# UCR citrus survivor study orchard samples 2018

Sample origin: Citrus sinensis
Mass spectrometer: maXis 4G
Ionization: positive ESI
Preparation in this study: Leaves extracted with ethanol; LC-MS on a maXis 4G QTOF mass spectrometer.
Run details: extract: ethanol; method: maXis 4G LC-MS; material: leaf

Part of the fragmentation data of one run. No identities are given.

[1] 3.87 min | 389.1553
#Product m/z;Intensity
85.0282;12
95.0862;15
130.0643;229
131.0654;27
147.0784;14
163.0251;12
170.0607;49
177.0936;14
203.1820;30
207.1388;13
231.1745;27
244.0855;27
252.1133;19
263.0993;15
273.1174;14
278.0482;17
278.0848;19
285.1140;16
296.1191;12
305.1168;17
324.1255;13
325.1259;19
326.1166;19
341.1233;18
348.1582;12
349.1372;15
350.1390;12
352.1120;13
353.1991;16
354.1381;14
355.0941;12
361.6775;13
375.1545;22
376.6807;37
383.1602;13
389.1561;1000

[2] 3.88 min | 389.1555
#Product m/z;Intensity
93.0723;13
105.0718;11
130.0650;260
131.0664;22
146.0327;11
160.0588;10
167.0697;15
170.0589;49
171.0619;26
175.0752;17
177.0575;12
177.1063;17
203.0430;16
207.1376;16
221.0768;11
243.1018;11
249.1973;16
251.0712;13
294.7266;12
310.1174;16
312.1106;11
325.1265;36
336.1301;13
347.1505;13
349.1474;18
361.6741;13
370.6826;18
371.2025;11
380.1655;11
382.6593;15
389.1554;1000

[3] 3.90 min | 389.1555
#Product m/z;Intensity
91.0560;18
95.0857;17
130.0654;385
131.0665;59
170.0625;34
191.0679;16
221.0591;18
255.0627;17
295.7638;15
297.1134;22
313.1393;17
325.1265;39
337.1162;15
345.1258;18
349.1413;16
360.6513;28
361.6765;16
366.1469;16
367.1361;16
377.1819;21
383.1527;19
389.1555;1000

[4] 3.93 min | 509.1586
#Product m/z;Intensity
109.1010;48
127.0416;87
165.0928;64
251.0675;446
252.0710;134
265.0833;197
266.0969;42
269.0765;120
281.0795;1000
282.0826;91
289.0572;72
299.0873;121
311.2988;43
389.1555;146
389.6526;44
507.2256;539

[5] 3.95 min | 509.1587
#Product m/z;Intensity
85.0305;48
145.1010;59
149.1357;41
163.1536;66
165.0966;49
177.1029;42
183.0412;45
203.0572;63
217.1579;44
229.0877;63
251.0690;479
252.0764;96
259.1062;45
265.0853;155
266.0846;44
267.0975;46
269.0822;83
271.0540;73
277.1405;44
278.1317;48
281.0804;1000
282.0764;87
283.0894;63
287.0364;41
289.0569;191
290.0571;66
299.0938;167
403.2231;68
445.2169;49
463.2303;111
466.2414;52
489.2095;82
507.2208;778

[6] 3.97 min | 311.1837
#Product m/z;Intensity
83.0487;13
118.0374;18
121.0623;14
121.1016;12
128.0711;16
133.0372;18
133.0984;15
135.0793;16
163.0391;12
173.1537;18
177.0116;14
178.8587;14
195.1388;17
197.0776;13
202.0623;15
207.0829;19
210.0883;23
213.0569;13
214.0610;14
215.0641;17
229.0878;35
230.0676;18
233.0621;16
251.0702;22
255.0101;13
257.0546;26
261.1023;14
263.0104;13
269.0767;13
270.9201;13
275.0741;27
283.1362;13
285.0395;16
291.1072;20
298.0887;12
311.1826;1000

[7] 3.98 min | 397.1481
#Product m/z;Intensity
97.0627;29
121.0671;23
130.9643;23
145.0301;28
149.0976;23
153.0501;28
156.0788;25
159.0437;37
171.0958;28
171.1170;22
180.1391;26
196.1172;30
204.0824;27
209.0802;25
213.0555;25
220.9705;23
231.1682;23
241.1074;25
244.0804;24
246.1046;23
251.0350;27
265.0898;33
270.1096;28
271.1044;25
281.0724;24
292.8228;30
306.0863;24
311.9548;25
318.2823;26
325.1280;377
326.1276;47
349.0645;32
353.3667;23
355.1278;24
379.0738;24
397.1479;1000

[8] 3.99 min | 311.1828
#Product m/z;Intensity
95.0096;62
98.9725;81
99.0415;60
115.0306;81
127.0359;58
139.0148;50
151.0393;70
152.9866;57
153.1004;51
163.0395;120
175.1446;58
185.1300;60
186.1015;53
187.0433;67
189.0671;72
193.0556;57
200.0294;81
201.0089;70
205.0714;57
228.0425;72
229.0836;115
230.0464;75
233.0307;53
243.1074;55
251.0569;75
252.0658;51
258.0652;63
259.1041;72
260.1205;55
266.0687;101
272.0814;62
284.0778;55
288.0839;53
294.2296;74
295.1550;65
311.1832;1000

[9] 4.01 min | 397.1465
#Product m/z;Intensity
83.0834;78
116.0191;88
131.0872;74
163.1153;88
171.1029;88
178.0546;78
181.0744;108
189.0936;136
191.0807;78
196.0783;122
201.0929;69
203.0017;71
216.0874;74
219.9620;76
229.0809;134
230.0764;113
245.1873;83
259.0864;78
261.0652;81
265.1181;71
267.0578;69
269.1409;122
274.0948;92
275.1327;94
279.1128;83
293.1476;134
309.1183;74
312.9551;104
319.9816;90
325.1236;465
361.2467;94
368.1022;78
376.1328;88
378.2147;90
386.1458;106
397.1467;1000

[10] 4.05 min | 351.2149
#Product m/z;Intensity
81.0691;11
91.0514;8
109.0329;12
119.0838;8
120.0599;9
121.1053;8
123.0589;11
149.1344;10
152.0726;7
156.0911;11
163.0434;10
202.9627;8
205.1261;8
214.1236;8
217.1218;9
230.1157;12
241.0403;8
245.1384;8
249.0393;10
251.1642;8
257.1962;7
259.0952;15
286.1033;10
292.2249;8
297.9893;7
299.1178;10
323.1548;8
330.1129;13
331.1486;8
331.2675;18
333.2073;12
345.0263;8
349.0546;17
349.1378;118
349.1977;31
351.2148;1000

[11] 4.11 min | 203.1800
#Product m/z;Intensity
85.0305;59
94.0153;107
95.0511;87
105.0707;59
109.1045;72
116.0247;76
119.0840;183
120.9230;57
121.1018;78
123.1125;74
124.0842;59
127.0423;172
128.9554;85
133.1042;102
145.0499;100
146.9594;65
147.1174;122
148.1220;78
151.0404;102
153.0191;98
156.0394;124
158.0556;107
159.0368;74
165.0703;102
169.0475;87
171.0455;65
172.0218;63
175.1488;65
177.0530;72
179.0756;87
183.0799;89
184.0960;74
185.1150;74
190.0685;120
198.0629;115
203.1815;1000

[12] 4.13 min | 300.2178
#Product m/z;Intensity
84.0871;72
113.0588;88
114.0638;77
115.1332;109
128.0713;1000
132.9811;88
142.0854;423
157.0160;81
159.0849;97
163.0396;77
175.0401;443
184.1187;75
188.0898;423
200.0994;86
210.1484;81
227.0690;95
229.0901;127
230.0627;102
230.0985;77
231.1025;366
233.0553;102
237.0160;77
237.1139;156
239.0687;77
241.1413;158
246.0048;79
254.2048;91
258.0557;346
261.0330;88
268.0372;84
281.1679;72
284.0727;91
286.0473;439
287.0457;127
287.0808;79
300.2169;742

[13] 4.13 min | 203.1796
#Product m/z;Intensity
79.0541;96
85.0277;130
87.0438;90
93.0715;109
95.0845;178
100.9923;114
105.0702;228
109.1006;215
110.1041;72
113.0094;90
120.0918;119
121.1026;194
127.0394;154
132.0901;103
133.0988;122
147.1165;257
148.1200;106
149.0124;80
152.0587;101
159.0412;172
159.1165;149
160.0484;98
161.1174;72
169.0513;119
176.0472;101
177.0455;96
181.0302;88
184.1349;69
187.1007;109
190.0664;98
192.0355;125
193.0606;101
203.1810;1000

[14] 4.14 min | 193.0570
#Product m/z;Intensity
82.0357;190
105.0674;101
119.0882;139
121.1059;139
124.0190;211
133.1000;257
135.0482;135
137.0598;93
143.0300;190
147.0543;101
152.0325;363
157.0632;169
159.1202;215
161.0356;1000
161.0606;118
165.0707;257
168.0644;139
169.9529;76
170.0421;346
171.0411;156
174.1484;156
175.1506;143
178.0464;114
179.0450;143
184.9832;135

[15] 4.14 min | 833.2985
#Product m/z;Intensity
129.1005;34
133.0998;36
137.0615;43
160.1272;35
166.0888;30
167.0656;32
174.0658;57
175.0365;390
176.0748;30
177.0516;31
207.0657;37
229.0855;44
230.0872;31
232.9834;32
233.0646;39
259.0940;57
285.1135;46
294.0983;44
339.1019;36
347.1841;31
356.0893;46
372.1644;31
408.1182;85
410.1332;46
439.1428;32
440.1458;30
440.6541;38
453.1509;108
466.1897;32
478.1010;30
557.1589;40
708.3876;38
716.2311;40
759.7733;33
766.1235;31
833.2999;1000

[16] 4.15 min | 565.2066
#Product m/z;Intensity
76.0419;157
121.0656;196
127.0790;171
131.0847;175
140.0717;157
159.1165;218
163.0749;243
167.0698;461
175.0380;239
181.0466;204
189.0574;157
215.1134;193
231.1462;157
242.0810;679
249.1196;182
259.1401;164
290.0870;179
296.1266;182
297.1478;389
297.1861;157
298.1432;157
309.1127;186
309.1648;421
315.1498;250
325.1151;179
337.0782;282
337.1021;229
354.8843;171
355.1097;164
369.1267;318
385.1278;279
488.6880;161
489.1772;161
524.3210;182
563.2573;493
565.2049;1000

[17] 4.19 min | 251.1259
#Product m/z;Intensity
95.0837;16
98.0354;27
120.0829;19
121.1014;14
125.0949;13
125.1308;19
128.0381;19
129.0497;10
149.0965;18
161.0805;17
162.0522;16
171.1162;23
175.0970;15
189.0829;17
191.1388;26
195.0659;28
204.1463;18
205.0851;15
209.0537;20
222.0473;33
227.0230;21
233.1560;19
251.1277;1000

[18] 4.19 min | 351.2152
#Product m/z;Intensity
81.0694;47
123.0561;81
125.0212;65
133.0984;45
137.0598;63
141.0153;73
141.0581;47
143.0717;47
156.9823;49
161.2027;52
162.9892;50
177.0564;110
180.0782;45
197.1328;57
198.0494;79
203.0268;74
223.1059;131
229.0887;53
229.9801;61
241.1132;44
242.1152;57
243.1018;74
259.0891;55
259.1187;144
267.0884;201
275.2055;45
285.1003;322
303.1178;152
307.0764;65
308.0749;60
319.1114;74
320.0994;66
349.0066;47
349.1418;1000
349.1981;259
351.2157;495

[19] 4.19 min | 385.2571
#Product m/z;Intensity
105.0729;26
121.0642;23
123.0813;22
124.0769;23
133.1011;26
137.0598;50
140.0700;22
151.0388;54
153.0556;20
157.0435;22
157.1241;19
161.0555;19
163.0388;38
167.0808;21
187.0732;21
191.0620;25
194.1517;19
215.0251;36
218.0892;21
229.0893;60
245.0438;22
248.0526;22
260.1133;21
263.1043;24
273.1566;32
291.2126;24
296.1367;31
307.1449;27
314.1528;20
342.1700;25
345.2475;51
364.0730;19
377.1432;31
383.1150;33
383.2081;29
385.2575;1000

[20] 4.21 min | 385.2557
#Product m/z;Intensity
81.0713;151
84.9597;127
125.0983;80
126.1357;111
128.0823;101
135.1137;153
137.0599;116
141.1040;80
147.1147;80
167.0710;196
175.0331;109
181.0477;87
193.0502;153
215.0358;137
235.0941;125
236.0945;101
257.0672;120
258.2498;106
259.1104;85
265.0959;158
275.0762;99
275.1761;94
293.0797;163
295.1442;153
296.0049;104
315.1446;111
321.0189;137
327.1024;109
337.2017;83
346.2385;94
362.3249;97
363.0970;85
368.1876;87
383.1627;139
383.1994;116
385.2534;1000

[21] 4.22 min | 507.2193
#Product m/z;Intensity
99.0427;44
126.0922;40
127.0406;95
147.1188;47
163.1499;41
175.0376;110
229.0845;144
231.0439;43
243.0505;58
245.1205;41
251.0677;521
252.0705;86
259.0988;216
260.1015;127
265.0856;247
266.0940;55
269.0800;65
277.1753;61
281.0807;1000
282.0837;85
289.0538;173
297.1137;53
299.0888;206
307.0252;40
373.0800;40
393.6733;107
463.2303;143
505.2030;56
505.2609;46
507.2208;641

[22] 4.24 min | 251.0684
#Product m/z;Intensity
123.0242;83
150.9941;65
195.0639;126
206.1085;57
207.0180;48
210.0620;33
214.1322;30
232.0415;45
233.1607;39
249.0957;139
251.0686;1000

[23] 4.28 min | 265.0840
#Product m/z;Intensity
81.0339;62
99.0435;99
115.0391;159
117.0265;102
119.0915;62
121.1049;74
147.1174;108
149.0569;82
159.0329;88
177.0527;153
180.1281;82
183.0104;71
196.0809;82
205.0874;159
226.9043;130
229.0890;54
231.0959;68
241.0691;116
244.0891;51
245.1222;91
249.0434;65
258.1720;79
265.0852;1000

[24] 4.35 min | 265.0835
#Product m/z;Intensity
83.0470;99
153.8977;90
155.0813;95
164.1044;131
165.1690;99
167.0729;54
171.1390;158
174.0134;158
176.0504;149
177.0540;189
180.0679;135
182.0907;68
184.0816;189
185.0399;99
197.0825;158
198.9915;144
200.0596;212
205.0348;122
205.1925;149
208.1146;95
210.0716;113
222.0807;131
223.0588;167
247.0923;122
248.1408;149
263.1255;59
265.0853;1000

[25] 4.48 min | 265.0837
#Product m/z;Intensity
95.0849;116
104.0519;185
121.0979;120
148.0295;142
149.1343;90
159.0336;129
167.0603;142
168.0408;172
176.8535;137
177.0011;52
177.0567;142
188.1207;86
189.0944;120
223.0182;137
223.0959;227
243.1164;245
249.1823;163
255.0644;189
259.1020;172
263.1622;90
265.0864;1000

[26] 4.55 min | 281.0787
#Product m/z;Intensity
80.9481;83
107.0848;80
123.0797;66
135.0798;92
137.0585;83
144.0933;53
145.0997;66
147.0594;70
158.9921;97
178.0582;63
207.0147;68
245.0458;58
245.2226;34
249.0797;75
258.0839;170
259.0915;73
272.0645;34
273.0300;97
278.0597;85
279.1579;73
281.0816;1000

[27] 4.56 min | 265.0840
#Product m/z;Intensity
103.0520;81
134.0573;159
138.9759;68
141.0179;51
141.0913;101
167.8482;47
173.0125;78
177.0562;196
178.0435;101
195.0558;176
248.0720;95
257.0475;64
263.0833;74
263.1581;108
265.0810;1000

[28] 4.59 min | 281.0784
#Product m/z;Intensity
96.0891;88
107.0870;66
130.0704;70
135.1142;97
147.1202;46
151.1086;79
169.0243;64
176.0540;77
184.8331;57
184.9769;77
192.0213;62
199.1642;64
202.9899;53
205.0893;73
207.1029;59
210.0931;123
213.1302;73
221.0119;77
235.1572;55
238.0940;79
241.0279;48
259.2170;79
260.1955;51
263.0164;42
263.0836;68
263.1497;53
264.1593;48
281.0806;1000

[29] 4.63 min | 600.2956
#Product m/z;Intensity
81.0304;548
121.0984;130
125.0651;237
127.0394;135
167.0674;174
181.0547;149
183.1119;132
196.0732;130
207.0644;207
211.1064;132
243.1699;369
257.0480;154
266.0714;218
271.1079;149
275.1290;130
275.1582;160
281.0836;259
282.1512;220
300.0683;146
345.2386;579
346.2436;391
350.2104;130
355.1106;130
355.1489;595
356.1556;132
368.2263;165
370.1483;135
383.6691;135
384.1796;165
386.1141;226
453.2423;788
454.2462;165
474.2739;146
547.2057;130
575.1763;259
600.2964;1000

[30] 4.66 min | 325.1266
#Product m/z;Intensity
147.1144;12
152.8883;9
182.0653;14
184.0939;10
197.1900;9
199.0734;10
201.0532;15
211.0759;28
213.0509;15
217.0493;13
225.0905;19
227.0652;11
229.0410;9
239.0710;43
241.0498;43
251.0934;31
253.0852;17
254.0942;10
255.0633;21
256.0638;12
259.0960;26
267.1163;9
271.0974;59
272.0652;12
272.1020;15
282.0866;23
283.0850;9
285.1089;51
289.1857;13
290.0815;24
291.1951;18
297.1119;67
323.0705;13
323.1444;28
323.1816;23
325.1273;1000

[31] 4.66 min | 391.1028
#Product m/z;Intensity
121.0595;21
156.1911;30
169.0130;49
170.0728;21
177.0546;21
197.0090;151
211.9789;28
212.0325;24
227.0987;24
229.0887;33
237.1187;22
251.0271;30
251.0951;21
259.2126;22
260.0876;25
263.0467;22
269.1725;21
273.0732;26
303.0059;40
315.0382;22
325.0990;22
331.0520;31
333.0631;70
334.0637;30
343.0423;187
344.0498;40
347.6543;24
350.1519;21
361.0563;189
362.0626;60
363.0522;25
370.1286;27
375.1606;24
376.0822;112
377.0941;33
391.1045;1000

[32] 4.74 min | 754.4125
#Product m/z;Intensity
139.1316;131
173.0935;122
175.1220;203
183.0898;131
200.1119;445
217.1324;404
227.1001;471
229.0876;282
245.1327;543
251.0831;134
259.1220;142
265.0909;285
266.0735;166
281.0604;142
281.0881;413
286.0804;131
317.1014;198
339.1921;169
340.1834;212
349.1340;163
355.1542;206
397.2113;398
425.1228;148
425.2538;192
443.2262;148
453.0814;142
457.2401;203
475.7447;131
476.6512;125
477.1009;157
483.2694;131
510.2890;198
525.1324;169
630.1656;134
642.3484;125
754.4104;1000

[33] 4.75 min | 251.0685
#Product m/z;Intensity
123.0852;57
125.0557;111
145.0559;131
157.0960;148
161.0228;127
166.9980;111
167.1084;98
169.1030;111
170.1017;156
176.1131;107
179.1069;102
193.0842;193
209.1235;164
209.1576;123
228.0560;152
238.0735;168
246.8718;172
246.9340;197
248.3052;70
248.8443;49
251.0690;1000

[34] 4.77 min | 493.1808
#Product m/z;Intensity
81.0310;41
130.0865;43
133.0997;41
142.0726;55
149.0939;40
210.0186;39
229.0836;102
247.1352;44
249.0790;49
249.1481;40
250.1822;53
251.0674;188
255.0335;46
257.1126;36
260.1024;39
265.0836;873
266.0948;91
267.0996;207
269.0816;82
277.0630;52
307.0545;36
307.2045;38
333.2016;143
345.7094;41
386.1107;110
397.2081;36
442.2207;56
471.1993;38
493.1863;1000

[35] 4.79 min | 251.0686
#Product m/z;Intensity
83.0498;43
93.0698;42
109.0516;34
109.1075;42
113.0919;43
133.1016;50
135.0773;70
148.1224;45
169.0308;46
179.0347;21
195.0667;58
201.0426;61
209.0756;51
229.0914;58
251.0693;1000

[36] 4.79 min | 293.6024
#Product m/z;Intensity
84.9611;41
119.0862;47
120.0914;43
132.9909;41
167.0471;41
173.0429;42
180.1161;44
192.1133;44
197.0888;63
213.0588;109
215.1716;44
221.1352;46
230.1573;47
237.1331;60
239.0731;43
245.0867;42
251.0699;1000
252.0728;364
254.9395;46
255.0732;52
260.1101;62
269.0820;286
282.0951;171
285.1070;70
292.0931;63

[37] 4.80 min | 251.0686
#Product m/z;Intensity
95.0859;75
105.0699;117
106.9967;77
109.0889;77
152.8083;87
173.1306;63
175.0277;75
195.0697;89
204.0267;77
209.1453;75
215.0696;75
220.0329;89
233.1474;61
251.0685;1000

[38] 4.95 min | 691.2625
#Product m/z;Intensity
355.1470;89
458.1954;149
471.1699;104
472.1692;106
485.1794;121
495.2036;143
496.2001;111
497.1978;137
498.1716;157
499.1480;112
499.2025;103
512.1697;95
513.1797;184
514.1829;109
515.1816;191
517.2203;98
523.1754;147
525.1779;334
526.1825;163
529.1987;146
530.2098;154
531.1943;106
555.1883;128
556.1897;195
557.2005;98
558.2214;98
573.2119;107
599.2089;100
601.2239;99
617.2280;134
628.2197;168
645.2174;147
646.2169;146
647.2125;134
663.2365;102
691.2601;1000

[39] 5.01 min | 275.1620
#Product m/z;Intensity
105.0534;90
121.0281;41
126.0747;30
146.0506;81
152.0621;58
155.0482;58
158.0250;71
159.9776;53
165.0666;58
178.0261;48
199.0087;40
201.0442;65
210.0686;73
215.1727;71
217.0258;46
219.0630;63
228.9563;48
229.0895;63
230.0020;50
232.9256;36
235.0663;58
237.0321;66
241.0520;50
246.0375;63
258.1236;78
264.0694;61
266.0618;63
273.0608;38
273.1531;30
275.1618;1000

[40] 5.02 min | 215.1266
#Product m/z;Intensity
81.0709;144
90.9018;110
95.0848;136
97.0638;61
105.0539;1000
123.0628;95
139.0719;102
143.0255;224
152.0328;133
155.0492;136
160.0409;148
161.0422;186
165.0059;106
170.0408;261
173.0948;114
179.0488;167
180.0498;114
182.0763;95
184.0523;136
186.0657;114
187.0581;129
193.0565;591
198.0965;125
198.1133;140
200.0438;129
203.0337;136
203.0560;155
204.0783;151
213.0567;99
